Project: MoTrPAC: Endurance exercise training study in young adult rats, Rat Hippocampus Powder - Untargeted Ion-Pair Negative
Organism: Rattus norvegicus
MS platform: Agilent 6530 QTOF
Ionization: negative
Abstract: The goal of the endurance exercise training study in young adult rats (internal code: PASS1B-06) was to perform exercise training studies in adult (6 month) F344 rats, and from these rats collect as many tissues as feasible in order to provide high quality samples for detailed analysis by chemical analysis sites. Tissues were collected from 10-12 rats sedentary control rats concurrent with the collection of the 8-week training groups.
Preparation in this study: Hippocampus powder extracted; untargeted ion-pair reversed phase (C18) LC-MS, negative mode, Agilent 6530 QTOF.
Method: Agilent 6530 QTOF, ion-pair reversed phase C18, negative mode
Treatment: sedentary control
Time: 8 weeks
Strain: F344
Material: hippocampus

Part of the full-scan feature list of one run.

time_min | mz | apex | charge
2.34 | 541.130 | 2.2e3 | -
2.34 | 623.131 | 2.0e3 | -
2.34 | 605.158 | 1.8e3 | -
2.34 | 535.108 | 1.6e3 | -
2.34 | 529.176 | 1.6e3 | -
2.34 | 606.182 | 1.6e3 | -
2.34 | 492.095 | 1.5e3 | -
2.34 | 431.080 | 1.2e3 | -
2.34 | 676.233 | 1.2e3 | -
2.34 | 457.124 | 1.2e3 | -
2.34 | 612.048 | 1.2e3 | -
2.36 | 436.243 | 6.0e3 | -
2.36 | 359.150 | 5.1e3 | -
2.36 | 589.319 | 3.7e3 | -
2.36 | 696.274 | 3.6e3 | 1
2.36 | 564.182 | 3.2e3 | -
2.36 | 99.926 | 3.1e3 | -
2.36 | 442.262 | 2.9e3 | -
2.36 | 555.235 | 2.8e3 | -
2.36 | 662.186 | 2.5e3 | -
2.36 | 541.127 | 2.5e3 | -
2.36 | 594.229 | 2.3e3 | -
2.36 | 718.256 | 2.0e3 | -
2.36 | 665.303 | 1.9e3 | -
2.36 | 694.206 | 1.8e3 | -
2.36 | 671.323 | 1.8e3 | -
2.36 | 454.216 | 1.7e3 | -
2.36 | 377.122 | 1.7e3 | -
2.36 | 601.270 | 1.7e3 | -
2.36 | 569.186 | 1.7e3 | -
2.36 | 600.250 | 1.7e3 | -
2.36 | 707.108 | 1.6e3 | -
2.36 | 778.277 | 1.6e3 | -
2.36 | 676.132 | 1.4e3 | -
2.36 | 461.123 | 1.3e3 | -
2.36 | 665.156 | 1.3e3 | -
2.36 | 427.068 | 1.3e3 | -
2.36 | 547.149 | 1.2e3 | -
2.36 | 784.294 | 1.2e3 | -
2.36 | 436.095 | 1.2e3 | -
2.38 | 549.216 | 6.2e3 | -
2.38 | 518.245 | 5.1e3 | -
2.38 | 487.090 | 4.5e3 | 1
2.38 | 289.184 | 4.1e3 | -
2.38 | 625.201 | 3.9e3 | -
2.38 | 702.294 | 3.8e3 | -
2.38 | 441.153 | 3.7e3 | -
2.38 | 512.227 | 3.7e3 | -
2.38 | 714.246 | 3.6e3 | 1
2.38 | 130.088 | 3.6e3 | -
2.38 | 583.300 | 3.5e3 | -
2.38 | 512.081 | 3.1e3 | -
2.38 | 643.173 | 2.9e3 | 1
2.38 | 567.190 | 2.8e3 | -
2.38 | 543.198 | 2.4e3 | 1
2.38 | 448.196 | 2.4e3 | -
2.38 | 523.155 | 2.4e3 | -
2.38 | 612.202 | 2.0e3 | -
2.38 | 530.199 | 2.0e3 | -
2.38 | 647.184 | 2.0e3 | -
2.38 | 432.072 | 1.9e3 | -
2.38 | 115.921 | 1.9e3 | -
2.38 | 114.935 | 1.8e3 | -
2.38 | 867.321 | 1.7e3 | -
2.38 | 325.985 | 1.7e3 | -
2.38 | 200.057 | 1.7e3 | -
2.38 | 368.076 | 1.5e3 | -
2.38 | 470.056 | 1.5e3 | -
2.38 | 699.114 | 1.4e3 | -
2.38 | 617.112 | 1.4e3 | -
2.38 | 689.295 | 1.4e3 | -
2.38 | 388.054 | 1.4e3 | -
2.38 | 576.155 | 1.4e3 | -
2.38 | 571.203 | 1.3e3 | -
2.38 | 736.374 | 1.3e3 | -
2.38 | 543.127 | 1.3e3 | -
2.38 | 306.051 | 1.2e3 | -
2.38 | 534.217 | 1.2e3 | -
2.39 | 558.164 | 5.7e3 | 1
2.39 | 1079.943 | 5.3e3 | 1
2.39 | 430.077 | 4.3e3 | -
2.39 | 110.025 | 4.0e3 | -
2.39 | 365.169 | 3.7e3 | -
2.39 | 631.218 | 3.0e3 | -
2.39 | 132.924 | 2.7e3 | -
2.39 | 565.185 | 2.4e3 | -
2.39 | 649.193 | 2.0e3 | -
2.39 | 111.021 | 1.9e3 | -
2.39 | 720.267 | 1.9e3 | 1
2.39 | 595.339 | 1.8e3 | -
2.39 | 640.167 | 1.8e3 | -
2.39 | 599.143 | 1.7e3 | -
2.39 | 342.988 | 1.7e3 | -
2.39 | 423.082 | 1.6e3 | -
2.39 | 465.144 | 1.6e3 | -
2.39 | 659.136 | 1.6e3 | -
2.39 | 569.092 | 1.6e3 | -
2.39 | 618.221 | 1.5e3 | -
2.39 | 417.068 | 1.3e3 | -
2.39 | 827.222 | 1.2e3 | -
2.41 | 478.143 | 3.8e3 | 1
2.41 | 490.097 | 2.4e3 | -
2.41 | 100.934 | 2.3e3 | -
2.41 | 701.092 | 2.1e3 | -
2.41 | 212.091 | 2.0e3 | -
2.41 | 514.076 | 1.5e3 | -
2.41 | 674.143 | 1.5e3 | -
2.41 | 707.202 | 1.4e3 | -
2.41 | 118.928 | 1.4e3 | -
2.41 | 493.109 | 1.3e3 | -
2.41 | 681.137 | 1.3e3 | -
2.43 | 554.127 | 4.1e3 | -
2.43 | 472.125 | 4.0e3 | -
2.43 | 452.083 | 2.9e3 | -
2.43 | 494.110 | 2.5e3 | -
2.43 | 412.112 | 2.0e3 | -
2.43 | 376.097 | 1.4e3 | -
2.43 | 696.121 | 1.3e3 | -
2.44 | 360.999 | 4.5e3 | 1
2.44 | 509.113 | 3.8e3 | -
2.44 | 540.043 | 3.7e3 | 1
2.44 | 117.929 | 3.2e3 | -
2.44 | 370.080 | 2.8e3 | -
2.44 | 576.110 | 2.6e3 | 1
2.44 | 416.017 | 2.6e3 | -
2.44 | 536.058 | 1.9e3 | -
2.44 | 407.069 | 1.9e3 | -
2.44 | 545.046 | 1.6e3 | -
2.44 | 546.042 | 1.5e3 | -
2.44 | 592.079 | 1.4e3 | -
2.46 | 325.065 | 4.9e3 | -
2.46 | 441.008 | 3.3e3 | -
2.46 | 543.050 | 3.1e3 | -
2.46 | 134.048 | 2.9e3 | -
2.46 | 585.100 | 1.6e3 | -
2.46 | 565.033 | 1.4e3 | -
2.48 | 423.034 | 3.7e3 | -
2.48 | 483.054 | 1.8e3 | -
2.48 | 523.007 | 1.7e3 | -
2.48 | 516.994 | 1.6e3 | -
2.48 | 536.963 | 1.5e3 | -
2.48 | 628.039 | 1.4e3 | -
2.48 | 451.982 | 1.4e3 | -
2.48 | 382.982 | 1.4e3 | -
2.49 | 401.052 | 3.0e3 | -
2.49 | 620.991 | 1.3e3 | -
2.51 | 463.010 | 2.1e3 | -
2.51 | 505.035 | 2.1e3 | -
2.51 | 562.987 | 1.3e3 | -
2.51 | 141.017 | 1.3e3 | -
2.53 | 638.969 | 1.8e3 | -
2.53 | 545.013 | 1.4e3 | -
2.53 | 398.982 | 1.2e3 | -
2.54 | 217.003 | 3.3e3 | -
2.54 | 656.947 | 1.5e3 | -
2.54 | 592.936 | 1.2e3 | -
2.56 | 480.984 | 2.8e3 | -
2.56 | 474.968 | 2.4e3 | -
2.56 | 381.009 | 1.9e3 | -
2.56 | 299.005 | 1.8e3 | -
2.56 | 392.965 | 1.8e3 | -
2.56 | 234.977 | 1.7e3 | -
2.56 | 498.985 | 1.4e3 | -
2.56 | 598.957 | 1.3e3 | -
2.58 | 456.994 | 1.6e3 | -
2.58 | 474.965 | 1.6e3 | -
2.58 | 374.994 | 1.5e3 | -
2.58 | 429.949 | 1.4e3 | -
2.58 | 558.967 | 1.3e3 | -
2.58 | 574.948 | 1.3e3 | -
2.61 | 216.854 | 3.4e3 | -
2.61 | 516.943 | 1.4e3 | -
2.63 | 59.015 | 1.3e3 | -
2.73 | 217.854 | 1.2e3 | -
2.93 | 129.061 | 1.2e3 | -
3.11 | 516.956 | 1.7e3 | -
3.18 | 576.933 | 1.9e3 | -
3.21 | 504.997 | 1.2e3 | -
3.23 | 498.982 | 2.0e3 | -
3.23 | 429.949 | 1.4e3 | -
3.24 | 217.003 | 2.8e3 | -
3.24 | 529.923 | 1.8e3 | 1
3.24 | 511.952 | 1.5e3 | -
3.26 | 574.942 | 1.9e3 | -
3.26 | 422.997 | 1.5e3 | -
3.28 | 556.969 | 2.8e3 | -
3.28 | 435.968 | 1.4e3 | -
3.28 | 534.920 | 1.3e3 | -
3.28 | 482.982 | 1.2e3 | -
3.29 | 463.012 | 1.7e3 | -
3.29 | 580.986 | 1.5e3 | -
3.29 | 598.959 | 1.5e3 | -
3.29 | 550.888 | 1.4e3 | -
3.31 | 587.933 | 1.2e3 | -
3.33 | 558.966 | 1.4e3 | -
3.33 | 398.981 | 1.2e3 | -
3.36 | 592.934 | 1.4e3 | -
3.38 | 955.971 | 1.4e3 | -
3.43 | 102.976 | 2.6e3 | -
3.43 | 159.940 | 1.5e3 | -
